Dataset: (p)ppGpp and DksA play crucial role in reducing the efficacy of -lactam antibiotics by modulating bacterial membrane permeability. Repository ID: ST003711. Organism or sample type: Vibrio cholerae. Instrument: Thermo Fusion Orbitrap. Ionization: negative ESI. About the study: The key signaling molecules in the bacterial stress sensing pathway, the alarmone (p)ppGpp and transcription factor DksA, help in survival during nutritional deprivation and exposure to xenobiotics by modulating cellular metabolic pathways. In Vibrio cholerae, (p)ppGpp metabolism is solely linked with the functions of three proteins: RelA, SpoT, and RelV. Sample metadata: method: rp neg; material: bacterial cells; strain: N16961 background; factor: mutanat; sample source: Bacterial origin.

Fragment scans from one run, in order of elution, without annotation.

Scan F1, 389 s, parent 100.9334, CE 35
```text
• 97.188/92
• 89.731/88
• 88.517/100
• 77.952/100
• 67.793/83
```

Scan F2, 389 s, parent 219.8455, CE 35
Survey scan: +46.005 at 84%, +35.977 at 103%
```text
• 196.740/82
• 186.632/98
• 109.449/91
• 100.711/91
• 99.070/79
• 88.237/89
• 75.535/80
• 69.661/100
• 66.111/81
• 63.206/82
• 62.791/92
• 57.972/79
• 55.419/100
• 51.225/81
```

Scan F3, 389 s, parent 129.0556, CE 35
```text
• 123.698/56
• 98.939/100
• 93.425/61
• 61.988/75
• 59.312/54
• 53.820/59
```

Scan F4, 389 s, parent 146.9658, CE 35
```text
• 61.988/100
```

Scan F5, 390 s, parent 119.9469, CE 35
```text
• 80.595/6
• 73.730/5
• 71.496/5
• 70.118/6
• 68.437/5
• 67.189/5
• 61.988/100
• 54.252/6
```

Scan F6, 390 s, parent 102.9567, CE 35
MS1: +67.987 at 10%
```text
• 88.372/87
• 87.598/86
• 56.404/91
• 54.766/84
• 53.158/85
• 50.911/100
```

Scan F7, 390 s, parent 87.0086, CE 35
```text
• 76.089/91
• 57.602/100
```

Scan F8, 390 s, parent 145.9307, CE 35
```text
• 144.325/29
• 126.895/27
• 94.982/33
• 94.394/32
• 85.554/31
• 72.295/26
• 70.154/26
• 61.988/100
• 58.590/28
• 55.718/27
• 52.419/25
```

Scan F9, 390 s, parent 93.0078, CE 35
```text
• 79.974/85
• 69.274/93
• 61.526/93
• 53.517/88
• 51.789/100
```

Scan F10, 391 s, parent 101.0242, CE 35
```text
• 86.770/87
• 86.694/83
• 82.229/98
• 73.663/93
• 62.937/89
• 61.278/94
• 58.853/78
• 58.088/76
• 58.054/77
• 57.878/83
• 53.194/100
```

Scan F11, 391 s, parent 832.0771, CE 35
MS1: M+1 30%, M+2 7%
```text
• 832.075/100
• 737.361/24
• 636.013/26
• 608.339/25
• 554.905/22
• 500.985/29
• 477.687/24
• 416.991/23
• 395.010/27
• 267.133/23
• 215.874/24
• 188.829/26
• 103.980/21
• 61.988/28
```

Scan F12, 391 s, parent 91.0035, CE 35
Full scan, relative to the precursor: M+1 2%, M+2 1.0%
```text
• 74.240/100
• 60.279/98
```

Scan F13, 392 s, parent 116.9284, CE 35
```text
• 116.928/64
• 99.926/100
• 96.884/5
• 73.029/19
```

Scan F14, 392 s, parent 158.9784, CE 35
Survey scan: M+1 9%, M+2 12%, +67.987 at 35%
```text
• 130.983/62
• 121.110/11
• 117.003/9
• 102.988/100
• 74.981/9
• 69.961/11
• 68.995/19
• 66.980/11
```

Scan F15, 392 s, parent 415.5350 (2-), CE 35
```text
• 768.988/32
• 324.175/27
• 278.732/33
• 165.565/29
• 131.959/30
• 85.068/29
• 78.959/100
• 75.623/24
• 66.143/29
```

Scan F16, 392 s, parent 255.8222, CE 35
```text
• 219.845/100
• 119.946/25
• 109.134/12
• 108.143/12
• 76.042/13
• 61.988/43
• 60.909/11
```

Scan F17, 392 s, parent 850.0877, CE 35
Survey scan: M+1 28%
```text
• 832.078/100
• 817.790/24
• 799.432/29
• 669.887/27
• 632.023/23
• 579.265/24
• 511.937/27
• 461.301/22
• 443.872/24
• 353.654/28
• 278.833/23
• 276.778/27
• 146.965/50
• 73.906/23
```

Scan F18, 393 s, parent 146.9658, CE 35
```text
• 61.988/100
```

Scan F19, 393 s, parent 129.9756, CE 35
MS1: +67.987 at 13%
```text
• 61.988/100
```

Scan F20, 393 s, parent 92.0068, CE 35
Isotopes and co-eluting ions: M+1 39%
```text
• 82.015/100
• 51.624/87
• 50.776/92
```

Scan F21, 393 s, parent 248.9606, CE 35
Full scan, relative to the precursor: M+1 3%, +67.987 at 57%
```text
• 136.909/9
• 119.834/5
• 112.985/100
• 103.948/6
• 92.920/7
• 63.037/5
```

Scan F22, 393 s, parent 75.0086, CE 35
```text
• 75.008/100
• 57.448/14
• 55.425/14
```

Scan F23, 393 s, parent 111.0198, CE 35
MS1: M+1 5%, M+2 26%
```text
• 109.062/87
• 93.595/83
• 63.481/100
• 59.377/80
• 55.781/84
• 54.009/90
```

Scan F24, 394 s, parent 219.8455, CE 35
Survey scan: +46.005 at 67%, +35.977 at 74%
```text
• 214.053/84
• 104.179/96
• 101.823/86
• 93.245/85
• 86.305/91
• 78.292/100
• 74.433/89
```

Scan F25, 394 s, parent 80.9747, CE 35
```text
• 61.616/88
• 57.706/88
• 55.549/84
• 53.216/100
• 50.371/96
```

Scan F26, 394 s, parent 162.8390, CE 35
```text
• 162.839/52
• 128.055/19
• 121.036/19
• 119.898/16
• 105.909/19
• 91.055/100
• 74.918/16
• 61.988/29
```

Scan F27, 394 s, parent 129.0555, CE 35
```text
• 105.249/46
• 98.939/57
• 97.603/43
• 94.679/43
• 87.763/42
• 73.624/47
• 61.988/100
• 60.584/55
• 55.372/47
```

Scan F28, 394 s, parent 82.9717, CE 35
```text
• 72.280/71
• 69.194/100
• 63.711/89
```

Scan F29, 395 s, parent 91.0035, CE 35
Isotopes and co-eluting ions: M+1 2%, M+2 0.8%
```text
• 88.757/93
• 88.618/91
• 79.555/100
• 61.122/92
```

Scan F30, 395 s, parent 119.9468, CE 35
```text
• 116.635/7
• 110.740/7
• 108.659/6
• 93.987/7
• 89.425/7
• 80.694/7
• 73.250/6
• 68.451/7
• 67.316/7
• 62.351/7
• 61.988/100
• 61.223/7
• 53.738/6
• 51.366/7
```

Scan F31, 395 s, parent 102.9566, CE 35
```text
• 84.691/80
• 73.527/100
• 66.549/89
• 64.131/90
• 62.726/94
• 60.652/93
• 54.273/95
• 51.417/88
```

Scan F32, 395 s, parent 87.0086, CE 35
```text
• 77.899/84
• 76.003/88
• 70.099/100
```

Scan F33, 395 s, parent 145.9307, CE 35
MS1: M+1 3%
```text
• 134.838/29
• 63.880/34
• 63.146/33
• 61.988/100
• 53.261/26
```

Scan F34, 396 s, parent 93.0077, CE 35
```text
• 74.836/79
• 71.136/93
• 67.838/94
• 66.846/82
• 58.113/76
• 54.664/85
• 53.473/100
• 51.544/84
```

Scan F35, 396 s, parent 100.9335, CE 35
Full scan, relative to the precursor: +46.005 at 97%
```text
• 98.761/94
• 71.452/85
• 67.546/85
• 57.888/100
```

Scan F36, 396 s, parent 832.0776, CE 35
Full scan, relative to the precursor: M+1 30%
```text
• 570.418/46
• 362.681/42
• 353.248/54
• 243.809/41
• 198.838/45
• 91.960/42
• 71.948/46
• 70.954/43
• 61.988/100
```

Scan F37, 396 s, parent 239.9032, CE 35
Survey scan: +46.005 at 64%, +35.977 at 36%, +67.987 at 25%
```text
• 196.007/68
• 195.987/66
• 165.212/57
• 150.006/79
• 149.999/100
```

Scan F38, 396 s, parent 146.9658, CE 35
```text
• 61.988/100
```

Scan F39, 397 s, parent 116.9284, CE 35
```text
• 116.928/64
• 99.926/100
• 76.029/4
• 73.029/17
• 59.013/6
```

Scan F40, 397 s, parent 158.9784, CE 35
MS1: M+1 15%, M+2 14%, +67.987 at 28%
```text
• 136.119/11
• 130.983/57
• 108.012/11
• 102.988/100
• 68.995/18
• 52.900/10
```

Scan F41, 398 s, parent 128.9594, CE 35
```text
• 110.757/75
• 103.695/76
• 77.008/72
• 69.199/100
• 66.105/70
• 64.111/70
• 63.850/77
• 62.271/76
• 59.897/69
• 59.701/85
• 58.147/83
```

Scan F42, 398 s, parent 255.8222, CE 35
```text
• 248.235/8
• 225.991/8
• 219.845/100
• 208.006/9
• 184.875/10
• 150.000/12
• 137.050/10
• 119.946/14
• 76.101/9
• 74.995/8
• 66.000/8
• 61.988/48
```

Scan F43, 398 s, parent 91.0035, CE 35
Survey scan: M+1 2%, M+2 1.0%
```text
• 85.184/100
• 78.749/88
• 72.840/86
• 68.359/92
• 50.728/86
```

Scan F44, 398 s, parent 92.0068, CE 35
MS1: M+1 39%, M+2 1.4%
```text
• 78.828/87
• 78.591/100
• 70.030/79
• 64.008/82
• 52.276/82
```

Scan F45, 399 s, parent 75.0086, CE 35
```text
• 75.008/100
• 55.304/25
• 54.893/23
• 51.071/22
```

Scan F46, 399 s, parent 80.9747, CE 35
```text
• 78.984/84
• 76.941/75
• 73.017/74
• 71.959/100
• 71.921/91
• 66.042/94
• 64.092/80
• 64.067/83
• 62.991/76
• 62.952/93
• 62.951/91
```

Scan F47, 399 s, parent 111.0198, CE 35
```text
• 108.445/81
• 85.613/84
• 66.729/75
• 63.832/87
• 61.262/91
• 55.451/100
• 50.017/80
```

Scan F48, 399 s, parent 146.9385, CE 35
```text
• 61.988/100
```

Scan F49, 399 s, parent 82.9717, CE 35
```text
• 81.147/81
• 76.144/94
• 67.099/100
• 51.162/92
• 50.961/85
```

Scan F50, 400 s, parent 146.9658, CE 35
```text
• 61.988/100
```

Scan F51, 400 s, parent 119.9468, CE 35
```text
• 99.178/7
• 92.545/7
• 76.656/6
• 66.124/8
• 62.618/7
• 62.063/7
• 61.988/100
• 61.921/6
• 53.586/6
```

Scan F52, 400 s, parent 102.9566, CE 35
```text
• 62.621/100
• 52.273/95
```

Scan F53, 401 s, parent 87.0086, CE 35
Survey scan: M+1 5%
```text
• 71.363/83
• 70.093/100
• 64.391/92
• 52.684/84
• 51.393/78
```

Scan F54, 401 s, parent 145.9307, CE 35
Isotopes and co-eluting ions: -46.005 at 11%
```text
• 111.030/24
• 109.136/29
• 77.107/25
• 61.988/100
```

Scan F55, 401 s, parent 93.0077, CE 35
```text
• 83.401/100
• 74.884/91
• 72.483/87
• 69.843/83
• 68.299/88
• 66.634/95
• 58.193/97
• 57.880/97
• 55.376/83
• 50.785/90
```

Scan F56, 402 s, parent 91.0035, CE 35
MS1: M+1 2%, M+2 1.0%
```text
• 87.235/79
• 83.648/79
• 81.147/92
• 61.351/100
• 56.216/85
• 51.195/88
```

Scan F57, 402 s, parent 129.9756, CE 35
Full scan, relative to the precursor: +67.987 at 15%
```text
• 61.988/100
```

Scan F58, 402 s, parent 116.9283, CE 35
```text
• 116.928/70
• 109.045/5
• 99.926/100
• 73.029/25
• 68.075/5
```

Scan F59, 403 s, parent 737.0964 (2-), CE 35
```text
• 1339.805/16
• 737.094/100
• 444.249/12
• 346.056/24
• 233.298/12
• 208.901/13
• 180.606/13
• 161.409/13
• 146.965/17
• 137.656/14
• 130.152/12
• 126.161/13
• 78.959/72
• 61.988/14
```

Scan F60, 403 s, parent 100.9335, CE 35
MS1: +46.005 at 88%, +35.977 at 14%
```text
• 90.910/88
• 82.091/100
• 66.091/91
• 59.983/87
• 57.906/97
```

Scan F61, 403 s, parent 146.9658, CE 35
```text
• 61.988/100
```

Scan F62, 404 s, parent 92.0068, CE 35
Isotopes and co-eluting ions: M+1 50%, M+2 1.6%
```text
• 86.622/89
• 85.730/96
• 79.899/90
• 67.357/79
• 59.888/86
• 51.523/100
```

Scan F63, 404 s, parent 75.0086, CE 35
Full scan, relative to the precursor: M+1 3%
```text
• 75.009/100
• 58.271/20
• 56.116/19
• 55.513/19
• 55.113/17
• 52.706/17
• 50.067/21
```

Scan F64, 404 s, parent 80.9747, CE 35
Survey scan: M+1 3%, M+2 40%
```text
• 75.390/84
• 60.338/73
• 54.534/83
• 51.976/81
• 51.206/100
```

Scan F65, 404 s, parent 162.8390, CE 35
```text
• 162.839/51
• 142.098/46
• 118.992/77
• 107.929/46
• 99.075/41
• 91.055/100
• 86.874/42
• 61.988/77
```

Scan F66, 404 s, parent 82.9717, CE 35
```text
• 72.794/93
• 68.382/94
• 66.212/94
• 58.154/99
• 57.621/100
```

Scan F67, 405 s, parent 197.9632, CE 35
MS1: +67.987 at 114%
```text
• 89.885/3
• 64.935/3
• 61.988/100
```

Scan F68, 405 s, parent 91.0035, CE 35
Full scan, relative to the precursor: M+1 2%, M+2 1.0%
```text
• 83.272/100
• 74.918/92
• 57.822/97
• 57.316/83
```

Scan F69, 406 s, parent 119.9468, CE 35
```text
• 116.944/6
• 108.706/6
• 85.182/6
• 82.483/5
• 62.241/6
• 61.988/100
• 61.850/6
• 57.603/6
• 51.831/5
• 50.941/8
```

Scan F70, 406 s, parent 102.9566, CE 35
```text
• 96.414/97
• 66.855/90
• 55.522/93
• 51.017/100
```

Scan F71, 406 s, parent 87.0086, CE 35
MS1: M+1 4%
```text
• 79.909/86
• 74.091/85
• 72.429/100
• 71.670/89
• 66.767/97
• 62.163/88
• 59.952/90
```

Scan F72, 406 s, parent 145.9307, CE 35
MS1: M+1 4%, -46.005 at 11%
```text
• 118.489/28
• 112.604/30
• 102.598/32
• 81.594/31
• 66.590/28
• 62.434/30
• 62.425/30
• 61.988/100
• 55.478/26
• 50.228/30
```

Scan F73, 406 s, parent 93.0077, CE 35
```text
• 83.826/75
• 74.664/100
• 70.227/90
• 53.869/86
```

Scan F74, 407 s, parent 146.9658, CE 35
```text
• 61.988/100
```

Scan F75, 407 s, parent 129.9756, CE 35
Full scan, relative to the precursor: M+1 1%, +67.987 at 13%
```text
• 61.988/100
```

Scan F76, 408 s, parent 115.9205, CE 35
```text
• 115.920/85
• 112.038/38
• 99.925/100
• 99.004/42
```

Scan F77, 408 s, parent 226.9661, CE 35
```text
• 174.164/17
• 162.998/60
• 158.978/44
• 142.992/58
• 130.983/100
• 128.980/13
• 102.988/42
• 92.995/55
• 86.993/15
• 84.924/16
• 76.900/16
• 70.081/17
```

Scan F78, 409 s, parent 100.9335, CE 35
```text
• 97.389/75
• 94.802/79
• 87.819/97
• 77.836/85
• 65.910/100
• 64.775/82
• 56.389/92
```

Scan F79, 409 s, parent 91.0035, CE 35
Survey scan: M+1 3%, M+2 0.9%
```text
• 84.232/84
• 80.576/80
• 80.076/76
• 77.683/79
• 75.135/78
• 62.978/82
• 54.949/100
• 51.525/86
```

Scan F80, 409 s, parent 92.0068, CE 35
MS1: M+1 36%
```text
• 87.314/81
• 86.711/84
• 85.993/90
• 79.687/75
• 75.271/92
• 73.694/77
• 73.182/80
• 55.964/100
```

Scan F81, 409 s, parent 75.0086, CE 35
```text
• 75.008/100
• 64.929/21
• 60.874/21
• 58.471/23
```

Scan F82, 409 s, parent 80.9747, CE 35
```text
• 75.882/94
• 69.426/95
• 60.033/100
```

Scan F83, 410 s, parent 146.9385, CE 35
```text
• 61.988/100
```

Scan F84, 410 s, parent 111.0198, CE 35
```text
• 111.020/100
• 94.764/63
• 90.685/68
• 87.217/69
• 60.827/62
• 60.620/63
• 57.763/58
• 57.196/68
• 55.571/64
• 54.267/65
```

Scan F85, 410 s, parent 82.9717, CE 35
```text
• 58.747/100
• 51.254/91
```

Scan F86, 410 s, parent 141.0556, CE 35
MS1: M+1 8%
```text
• 141.055/100
• 117.159/83
• 109.215/74
• 102.039/97
• 90.617/86
• 78.143/83
• 66.101/80
• 59.587/87
• 56.201/77
• 55.576/84
```

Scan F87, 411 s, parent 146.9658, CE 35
```text
• 61.988/100
```

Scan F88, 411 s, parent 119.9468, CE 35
```text
• 108.124/6
• 87.974/6
• 87.965/6
• 61.988/100
• 52.996/6
```

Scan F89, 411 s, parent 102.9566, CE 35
```text
• 100.588/90
• 96.295/93
• 89.695/84
• 85.904/91
• 80.520/100
• 73.119/88
• 71.159/84
• 68.183/89
• 54.213/77
```

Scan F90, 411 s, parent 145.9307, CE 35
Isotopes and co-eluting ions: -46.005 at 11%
```text
• 133.714/23
• 126.289/20
• 111.451/22
• 110.413/26
• 108.375/25
• 85.375/20
• 79.049/21
• 68.680/24
• 65.284/21
• 61.988/100
• 57.560/22
```

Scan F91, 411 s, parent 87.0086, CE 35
```text
• 87.009/90
• 73.315/90
• 55.527/100
• 55.501/73
```
